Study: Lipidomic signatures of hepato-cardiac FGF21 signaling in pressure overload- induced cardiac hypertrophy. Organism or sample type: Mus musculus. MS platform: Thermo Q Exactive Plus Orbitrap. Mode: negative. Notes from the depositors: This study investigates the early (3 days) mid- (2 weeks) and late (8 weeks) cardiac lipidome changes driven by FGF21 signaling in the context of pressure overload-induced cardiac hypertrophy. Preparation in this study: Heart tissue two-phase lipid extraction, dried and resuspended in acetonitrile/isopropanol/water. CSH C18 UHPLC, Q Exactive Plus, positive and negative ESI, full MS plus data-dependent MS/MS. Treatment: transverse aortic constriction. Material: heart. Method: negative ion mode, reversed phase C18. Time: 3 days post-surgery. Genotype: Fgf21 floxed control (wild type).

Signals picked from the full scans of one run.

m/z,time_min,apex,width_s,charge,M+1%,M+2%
525.0560,6.50,6.5e4,18,-,-,-
337.0298,6.52,1.3e5,10,-,-,-
419.0332,6.52,1.2e5,17,-,-,-
202.9388,6.52,1.1e5,23,-,-,-
206.9719,6.52,1.0e5,17,-,-,-
333.0184,6.52,1.0e5,17,-,-,-
319.0026,6.52,9.0e4,9,-,-,-
399.0269,6.52,7.7e4,11,-,-,-
276.9918,6.52,7.3e4,12,-,-,-
295.0013,6.52,6.9e4,14,-,-,-
385.0121,6.52,6.9e4,9,-,-,-
351.0455,6.52,6.4e4,11,-,-,-
371.0155,6.53,1.2e5,15,-,-,-
262.9950,6.53,1.1e5,29,-,-,-
1001.4930,6.53,9.3e4,6,-,-,-
234.9996,6.53,9.0e4,26,-,-,-
511.0402,6.53,8.6e4,20,-,-,-
605.0435,6.53,8.0e4,9,-,-,-
245.0039,6.53,7.6e4,3,-,-,-
669.0394,6.53,6.8e4,3,-,-,-
739.0606,6.53,6.7e4,4,-,-,-
178.9767,6.53,6.5e4,14,-,-,-
173.9250,6.54,1.7e5,15,-,-,-
152.9956,6.54,1.1e5,8,-,-,-
339.0086,6.54,9.9e4,21,-,-,-
449.0238,6.54,7.1e4,23,-,-,-
411.0469,6.54,6.5e4,7,-,-,-
287.0126,6.54,6.5e4,7,-,-,-
822.5678,6.55,1.7e5,9,1,55,-
815.5653,6.55,1.5e5,14,-,-,-
437.0236,6.55,1.2e5,19,-,-,-
469.0298,6.55,1.1e5,23,-,-,-
204.9886,6.55,7.6e4,25,-,-,-
307.0023,6.55,6.8e4,21,-,-,-
721.0685,6.55,6.5e4,3,-,-,-
323.0139,6.56,1.5e5,120,-,-,-
273.0169,6.56,1.4e5,8,-,-,-
816.5412,6.56,1.0e5,8,-,-,-
356.9995,6.56,8.6e4,21,-,-,-
297.1627,6.56,8.5e4,5,-,-,-
301.0119,6.56,8.0e4,14,-,-,-
517.0314,6.56,7.7e4,25,-,-,-
348.9934,6.56,7.1e4,12,-,-,-
435.0274,6.56,6.7e4,6,-,-,-
613.0307,6.56,6.5e4,8,-,-,-
226.9943,6.57,1.2e5,26,-,-,-
481.0132,6.57,1.1e5,23,-,-,-
200.1184,6.57,1.0e5,22,-,-,-
533.0426,6.57,9.9e4,10,-,-,-
874.5612,6.57,9.5e4,21,-,-,-
483.0090,6.57,9.1e4,17,-,-,-
778.5395,6.57,8.2e4,7,-,-,-
417.0174,6.57,8.1e4,21,-,-,-
720.4984,6.57,7.8e4,9,1,69,-
789.5286,6.57,7.6e4,9,-,-,-
174.9979,6.57,6.7e4,23,-,-,-
1025.5074,6.58,2.1e5,10,1,55,31
152.9956,6.58,1.1e5,9,-,-,-
369.0364,6.58,1.0e5,17,-,-,-
447.0278,6.58,1.0e5,22,-,-,-
445.0122,6.58,9.2e4,15,-,-,-
340.8600,6.58,8.6e4,11,-,-,-
611.0343,6.58,8.2e4,22,-,-,-
205.0085,6.58,8.2e4,23,-,-,-
279.0064,6.58,6.4e4,10,-,-,-
816.5559,6.59,2.1e5,8,-,-,-
760.5588,6.59,1.4e5,6,-,-,-
387.0271,6.59,1.4e5,16,-,-,-
202.9929,6.59,1.2e5,121,-,-,-
405.0175,6.59,1.2e5,42,-,-,-
473.2831,6.59,1.1e5,23,-,-,-
369.0000,6.59,1.1e5,21,-,-,-
342.8556,6.59,8.9e4,11,-,-,-
224.9951,6.59,7.1e4,21,-,-,-
159.9775,6.60,1.5e5,12,-,-,-
222.9994,6.60,1.1e5,15,-,-,-
944.5643,6.60,1.1e5,10,-,-,-
180.9883,6.60,9.6e4,22,-,-,-
487.0208,6.60,9.2e4,21,-,-,-
421.0122,6.60,8.9e4,9,-,-,-
212.9972,6.60,8.7e4,6,-,-,-
289.0118,6.60,8.4e4,14,-,-,-
244.9851,6.60,8.1e4,17,-,-,-
238.9945,6.60,7.5e4,19,-,-,-
341.8578,6.60,7.3e4,16,-,-,-
212.9102,6.60,7.1e4,3,-,-,-
499.0215,6.60,7.1e4,9,-,-,-
625.0501,6.60,7.0e4,23,-,-,-
746.5052,6.60,6.7e4,9,-,-,-
813.5277,6.60,6.5e4,5,-,-,-
990.5541,6.61,1.7e5,8,1,46,-
355.0203,6.61,1.5e5,28,-,-,-
206.9878,6.61,1.2e5,23,-,-,-
1024.5078,6.61,1.1e5,10,-,-,-
529.0309,6.61,1.0e5,21,-,-,-
623.0351,6.61,8.3e4,18,-,-,-
509.0442,6.61,8.2e4,15,-,-,-
403.0219,6.61,8.1e4,19,-,-,-
308.9981,6.61,7.5e4,17,-,-,-
559.0218,6.61,7.0e4,21,-,-,-
531.0272,6.61,7.0e4,10,-,-,-
477.0183,6.61,7.0e4,18,-,-,-
229.0089,6.62,1.2e5,17,-,-,-
569.0243,6.62,9.1e4,31,-,-,-
425.0257,6.62,7.5e4,13,-,-,-
531.0102,6.62,7.0e4,7,-,-,-
619.0419,6.62,6.9e4,21,-,-,-
651.0289,6.62,6.8e4,15,-,-,-
317.0050,6.62,6.7e4,11,-,-,-
844.5509,6.63,1.2e5,11,-,-,-
365.0250,6.63,1.0e5,25,-,-,-
559.0414,6.63,9.6e4,17,-,-,-
431.0163,6.63,9.5e4,11,-,-,-
545.0258,6.63,7.6e4,19,-,-,-
335.0141,6.63,7.2e4,13,-,-,-
349.0135,6.65,1.3e5,12,-,-,-
495.0288,6.65,9.5e4,17,-,-,-
194.9877,6.65,8.4e4,22,-,-,-
395.0355,6.65,7.3e4,9,-,-,-
619.0218,6.65,6.4e4,8,-,-,-
838.5410,6.66,2.8e5,8,1,30,-
160.9726,6.66,1.2e5,17,-,-,-
230.9879,6.66,8.1e4,14,-,-,-
631.0411,6.66,7.3e4,16,-,-,-
391.0026,6.66,6.9e4,13,-,-,-
399.0104,6.67,1.2e5,32,-,-,-
367.0041,6.67,1.1e5,16,-,-,-
463.0228,6.67,1.0e5,24,-,-,-
445.0321,6.67,9.5e4,26,-,-,-
297.1532,6.67,8.9e4,14,-,-,-
595.0228,6.67,8.4e4,18,-,-,-
334.9978,6.67,8.4e4,12,-,-,-
669.0395,6.67,8.2e4,10,-,-,-
750.5097,6.67,8.0e4,11,1,54,-
615.0467,6.67,7.9e4,17,-,-,-
873.5505,6.67,7.7e4,5,-,-,-
491.0541,6.67,6.5e4,8,-,-,-
417.0008,6.68,9.4e4,12,-,-,-
845.5540,6.68,9.0e4,5,-,-,-
693.0377,6.68,8.7e4,14,-,-,-
607.0228,6.68,7.7e4,14,-,-,-
441.0205,6.68,7.4e4,10,-,-,-
185.0057,6.68,7.3e4,7,-,-,-
760.5230,6.69,1.1e5,11,-,-,-
267.0064,6.69,9.9e4,22,-,-,-
195.0065,6.69,8.2e4,18,-,-,-
249.0190,6.69,7.8e4,14,-,-,-
427.0411,6.69,7.6e4,12,-,-,-
395.0155,6.69,7.4e4,16,-,-,-
249.0155,6.69,7.1e4,10,-,-,-
235.0031,6.70,1.1e5,15,-,-,-
856.5120,6.70,9.4e4,9,-,-,-
836.5803,6.70,8.2e4,17,-,-,-
621.0384,6.70,7.5e4,20,-,-,-
367.0207,6.70,7.0e4,20,-,-,-
325.1848,6.71,1.7e5,25,-,-,-
932.4619,6.71,6.7e4,5,-,-,-
385.0117,6.71,6.5e4,3,-,-,-
575.0350,6.71,6.4e4,20,-,-,-
759.5191,6.72,2.7e5,11,-,-,-
311.1692,6.72,1.4e5,30,-,-,-
351.0091,6.72,1.1e5,29,-,-,-
245.0041,6.72,9.7e4,20,-,-,-
890.4654,6.72,9.7e4,7,-,-,-
599.0350,6.72,7.6e4,20,-,-,-
459.0110,6.72,7.0e4,12,-,-,-
258.9008,6.73,1.6e5,10,-,-,-
381.0199,6.73,1.0e5,16,-,-,-
659.5147,6.73,1.0e5,8,-,-,-
152.9956,6.73,9.7e4,11,-,-,-
182.9864,6.73,8.1e4,20,-,-,-
353.0053,6.73,7.5e4,14,-,-,-
859.4444,6.73,7.4e4,9,-,-,-
459.0279,6.73,7.3e4,21,-,-,-
297.0169,6.73,7.1e4,7,-,-,-
593.0261,6.73,7.0e4,11,-,-,-
220.9872,6.73,7.0e4,14,-,-,-
635.0541,6.73,6.6e4,18,-,-,-
790.7023,6.75,1.3e5,8,-,-,-
734.5040,6.75,8.7e4,6,-,-,-
553.0510,6.75,7.4e4,14,-,-,-
451.0029,6.75,6.7e4,13,-,-,-
319.0391,6.75,6.5e4,7,-,-,-
791.7081,6.75,1.4e5,6,-,-,-
201.8582,6.75,1.1e5,9,-,-,-
300.9919,6.75,9.7e4,23,-,-,-
170.9899,6.75,8.7e4,16,-,-,-
321.0180,6.75,7.6e4,19,-,-,-
685.0514,6.75,7.0e4,10,-,-,-
723.0493,6.75,6.7e4,8,-,-,-
591.0284,6.75,6.7e4,21,-,-,-
790.5403,6.77,3.1e5,11,-,-,-
860.5463,6.77,9.9e4,10,-,-,-
577.0321,6.77,8.8e4,18,-,-,-
992.4609,6.77,8.8e4,7,-,-,-
573.0203,6.77,8.2e4,14,-,-,-
587.0359,6.77,7.4e4,17,-,-,-
435.0277,6.77,7.1e4,10,-,-,-
190.9928,6.77,6.8e4,26,-,-,-
780.5186,6.78,1.4e5,12,-,-,-
523.0231,6.78,1.1e5,12,-,-,-
363.0293,6.78,9.9e4,19,-,-,-
838.5607,6.78,9.8e4,10,-,-,-
789.6960,6.78,8.6e4,10,-,-,-
597.0189,6.78,8.0e4,25,-,-,-
453.0186,6.78,7.4e4,21,-,-,-
615.0301,6.78,7.3e4,15,-,-,-
473.0048,6.78,7.1e4,23,-,-,-
429.0371,6.78,6.9e4,18,-,-,-
231.9312,6.79,2.9e5,20,-,-,-
810.5671,6.79,2.2e5,11,1,61,-
187.9408,6.79,1.3e5,12,-,-,-
169.0858,6.79,7.6e4,21,-,-,-
185.0021,6.79,7.1e4,5,-,-,-
591.0479,6.80,1.1e5,7,-,-,-
427.0213,6.81,8.6e4,24,-,-,-
265.0106,6.81,8.3e4,25,-,-,-
781.5226,6.81,6.9e4,8,-,-,-
983.4816,6.82,1.2e5,6,-,-,-
339.2004,6.84,1.0e5,14,-,-,-
631.0415,6.85,1.0e5,4,-,-,-
429.0189,6.85,7.9e4,9,-,-,-
171.0063,6.85,7.1e4,26,-,-,-
267.0099,6.87,1.5e5,4,-,-,-
974.4916,6.87,1.1e5,6,-,-,-
252.9939,6.87,9.7e4,9,-,-,-
357.0003,6.87,8.2e4,5,-,-,-
575.0164,6.87,7.0e4,17,-,-,-
327.0081,6.87,6.6e4,17,-,-,-
315.0081,6.88,9.4e4,25,-,-,-
533.0266,6.88,7.8e4,8,-,-,-
921.4606,6.89,1.6e5,7,-,-,-
830.4968,6.89,1.2e5,8,-,-,-
651.0490,6.89,7.3e4,8,-,-,-
903.5952,6.90,2.8e5,9,-,-,-
816.5338,6.90,1.2e5,10,-,-,-
513.0194,6.90,1.1e5,8,-,-,-
477.0380,6.90,9.6e4,14,-,-,-
549.0380,6.91,1.2e5,13,-,-,-
763.2067,6.91,9.0e4,6,-,-,-
910.4394,6.92,1.6e5,14,-,-,-
763.1971,6.92,1.2e5,10,-,-,-
497.0248,6.92,1.2e5,15,-,-,-
233.1543,6.92,1.1e5,16,-,-,-
597.0187,6.92,7.8e4,13,-,-,-
230.9882,6.92,7.0e4,14,-,-,-
285.0006,6.94,1.2e5,21,-,-,-
767.5430,6.95,2.0e5,11,-,-,-
975.4901,6.95,1.7e5,12,-,-,-
796.5288,6.95,1.7e5,6,-,-,-
162.9995,6.95,1.3e5,5,-,-,-
761.8200,6.95,1.3e5,10,-,-,-
774.5845,6.95,1.3e5,4,-,-,-
299.0161,6.95,1.1e5,25,-,-,-
725.0456,6.95,8.5e4,8,-,-,-
443.0162,6.95,6.9e4,9,-,-,-
527.0158,6.96,8.9e4,9,-,-,-
515.0155,6.96,7.6e4,10,-,-,-
302.9912,6.96,7.0e4,8,-,-,-
806.5358,6.97,2.2e5,9,-,-,-
819.5390,6.97,1.6e5,23,-,-,-
940.5377,6.97,1.3e5,5,-,-,-
577.0317,6.97,9.6e4,9,-,-,-
427.0211,6.97,7.5e4,4,-,-,-
744.4987,6.99,9.8e4,8,-,-,-
160.8914,6.99,9.3e4,9,-,-,-
169.0858,6.99,9.1e4,10,-,-,-
509.0249,6.99,8.9e4,8,-,-,-
279.0082,6.99,8.8e4,8,-,-,-
545.0264,6.99,8.5e4,13,-,-,-
595.0236,6.99,8.1e4,6,-,-,-
459.0470,6.99,7.8e4,7,-,-,-
445.0322,7.00,1.3e5,6,-,-,-
171.0188,7.00,1.1e5,10,-,-,-
821.4278,7.00,1.0e5,6,-,-,-
565.0491,7.00,8.9e4,7,-,-,-
485.0248,7.00,8.7e4,8,-,-,-
152.9954,7.00,8.5e4,6,-,-,-
395.0355,7.00,8.0e4,12,-,-,-
289.0107,7.00,7.3e4,5,-,-,-
843.5509,7.00,6.9e4,5,-,-,-
846.4394,7.01,1.2e5,5,-,-,-
249.0190,7.01,1.0e5,18,-,-,-
820.4234,7.01,1.0e5,3,-,-,-
377.0248,7.01,9.4e4,4,-,-,-
565.0129,7.01,8.9e4,6,-,-,-
581.0440,7.01,8.3e4,8,-,-,-
543.0473,7.01,7.9e4,4,-,-,-
171.1015,7.01,7.9e4,5,-,-,-
331.0229,7.02,1.1e5,15,-,-,-
262.9951,7.02,1.0e5,8,-,-,-
523.0236,7.02,9.6e4,7,-,-,-
611.0347,7.02,9.4e4,8,-,-,-
1001.5065,7.02,9.1e4,5,-,-,-
493.0132,7.02,8.4e4,21,-,-,-
569.0237,7.02,7.7e4,9,-,-,-
209.0034,7.02,7.4e4,10,-,-,-
337.0295,7.02,6.8e4,6,-,-,-
297.1626,7.02,6.5e4,7,-,-,-
663.0479,7.02,6.5e4,6,-,-,-
235.0031,7.04,1.1e5,20,-,-,-
597.0559,7.04,1.1e5,11,-,-,-
299.0159,7.04,9.7e4,5,-,-,-
200.1184,7.04,9.0e4,7,-,-,-
387.0276,7.04,8.9e4,8,-,-,-
234.9832,7.04,8.2e4,8,-,-,-
369.0365,7.04,8.1e4,6,-,-,-
609.0390,7.04,7.4e4,35,-,-,-
265.0107,7.04,7.4e4,8,-,-,-
449.0445,7.04,6.8e4,6,-,-,-
792.5545,7.05,2.0e5,8,1,47,-
317.0068,7.05,1.2e5,14,-,-,-
856.5892,7.05,1.0e5,8,-,-,-
473.2830,7.05,9.9e4,13,-,-,-
601.0515,7.05,8.8e4,5,-,-,-
353.0246,7.05,8.3e4,7,-,-,-
537.0188,7.05,8.3e4,10,-,-,-
591.0282,7.05,7.7e4,5,-,-,-
645.0572,7.05,6.8e4,6,-,-,-
645.0204,7.05,6.6e4,6,-,-,-
479.0340,7.05,6.6e4,6,-,-,-
473.0056,7.05,6.4e4,6,-,-,-
200.8580,7.07,2.4e5,15,-,-,-
463.0232,7.07,1.1e5,9,-,-,-
433.0123,7.07,9.3e4,9,-,-,-
291.0074,7.07,9.0e4,12,-,-,-
207.0047,7.07,6.6e4,6,-,-,-
818.5354,7.08,2.9e5,14,-,-,-
413.0257,7.08,1.3e5,14,-,-,-
186.9977,7.08,8.3e4,8,-,-,-
320.9985,7.08,7.8e4,5,-,-,-
685.0345,7.08,7.1e4,4,-,-,-
1494.1103,7.08,7.1e4,3,-,-,-
613.0506,7.08,6.7e4,6,-,-,-
858.5413,7.09,1.4e5,5,1,83,-
258.9008,7.09,1.3e5,3,-,-,-
267.0099,7.09,1.3e5,16,-,-,-
655.0606,7.09,7.8e4,6,-,-,-
449.0072,7.09,7.1e4,10,-,-,-
938.4554,7.10,2.7e5,6,-,-,-
886.4560,7.10,2.7e5,10,1,79,-
751.5308,7.10,2.0e5,14,-,-,-
856.5117,7.10,1.5e5,14,-,-,-
579.0279,7.10,1.1e5,28,-,-,-
321.0178,7.10,8.1e4,13,-,-,-
238.9950,7.10,7.9e4,8,-,-,-
936.4553,7.12,1.9e5,16,-,-,-
367.0040,7.12,1.0e5,39,-,-,-
245.0038,7.12,9.0e4,17,-,-,-
257.0050,7.12,8.2e4,8,-,-,-
589.0324,7.12,7.2e4,16,-,-,-
413.0064,7.12,6.5e4,5,-,-,-
774.5350,7.13,2.3e5,3,-,-,-
845.4495,7.13,1.6e5,8,-,-,-
212.9973,7.13,1.1e5,22,-,-,-
569.0455,7.13,1.1e5,7,-,-,-
234.9996,7.13,7.2e4,13,-,-,-
531.0106,7.13,7.2e4,12,-,-,-
327.2336,7.13,7.0e4,9,-,-,-
850.4503,7.14,1.5e5,7,-,-,-
743.5255,7.14,1.2e5,8,-,-,-
567.0287,7.15,8.5e4,15,-,-,-
787.7980,7.15,8.2e4,8,-,-,-
629.0250,7.15,8.0e4,15,-,-,-
793.5399,7.16,1.5e5,6,-,-,-
789.2495,7.16,9.4e4,6,-,-,-
559.0413,7.16,9.0e4,18,-,-,-
765.0383,7.16,7.3e4,7,-,-,-
891.4570,7.17,2.2e5,11,-,-,-
171.0062,7.17,1.1e5,5,-,-,-
617.0256,7.17,9.5e4,5,-,-,-
529.0308,7.17,9.5e4,6,-,-,-
268.9857,7.17,8.0e4,33,-,-,-
619.0424,7.17,7.9e4,14,-,-,-
477.0386,7.17,7.4e4,7,-,-,-
159.9775,7.18,1.4e5,20,-,-,-
381.0199,7.18,1.1e5,30,-,-,-
299.0162,7.18,1.0e5,7,-,-,-
629.0451,7.18,9.8e4,16,-,-,-
541.0314,7.18,8.4e4,14,-,-,-
467.0346,7.18,8.3e4,13,-,-,-
281.0049,7.18,7.4e4,8,-,-,-
868.5358,7.19,1.3e5,5,-,-,-
515.0152,7.19,1.2e5,16,-,-,-
300.9920,7.19,9.7e4,16,-,-,-
289.0118,7.19,7.9e4,28,-,-,-
202.9964,7.19,7.8e4,3,-,-,-
431.0160,7.19,7.8e4,6,-,-,-
771.5183,7.19,7.4e4,5,-,-,-
247.0198,7.19,7.3e4,32,-,-,-
334.9977,7.19,6.7e4,3,-,-,-
152.9954,7.20,1.0e5,14,-,-,-
473.0050,7.20,9.2e4,10,-,-,-
358.9965,7.20,8.5e4,10,-,-,-
453.0186,7.20,7.9e4,56,-,-,-
754.5566,7.20,7.4e4,7,-,-,-
949.5464,7.21,1.4e5,3,-,-,-
832.5509,7.21,1.2e5,12,-,-,-
725.0444,7.21,8.4e4,13,-,-,-
641.0452,7.21,8.4e4,4,-,-,-
